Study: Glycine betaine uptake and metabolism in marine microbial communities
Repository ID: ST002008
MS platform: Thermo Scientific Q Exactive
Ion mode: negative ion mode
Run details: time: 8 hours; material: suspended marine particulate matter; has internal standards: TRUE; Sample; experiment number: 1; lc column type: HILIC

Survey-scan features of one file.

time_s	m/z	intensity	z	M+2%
975	134.0714	2.4e5	-	-
975	119.0241	2.2e5	-	-
975	160.0509	1.9e5	-	-
975	162.9593	1.4e5	-	-
975	113.0344	1.4e5	-	-
975	152.0457	1.3e5	-	-
976	60.9786	2.5e5	-	-
976	92.0494	1.8e5	-	-
976	265.9105	1.7e5	-	-
976	206.9521	1.5e5	-	-
976	134.9809	1.2e5	-	-
977	210.0591	1.8e5	-	-
977	112.9981	1.3e5	-	-
978	174.0666	1.5e5	-	-
979	171.1383	1.5e5	-	-
979	228.0889	1.0e5	-	-
980	114.9350	1.6e5	-	-
980	272.9243	1.5e5	-	-
981	130.0401	6.9e5	-	-
981	133.0510	5.1e5	-	-
981	216.0889	2.1e5	-	-
981	116.0244	1.9e5	-	-
981	201.0779	1.5e5	-	-
981	256.9467	1.3e5	-	-
981	256.9109	1.3e5	-	-
983	133.0397	1.7e5	-	-
983	190.0729	1.5e5	-	-
983	146.0350	1.4e5	-	-
983	111.0189	1.3e5	-	-
983	85.0283	1.0e5	-	-
984	228.9320	1.3e5	-	-
986	112.9845	3.8e5	-	-
986	61.0091	1.6e5	-	-
986	278.9171	9.8e4	-	-
988	117.0182	1.3e5	-	-
988	89.0232	1.1e5	-	-
990	157.0115	1.4e5	-	-
991	227.9244	2.2e5	-	-
992	190.9744	2.2e5	-	-
993	135.0554	1.4e5	-	-
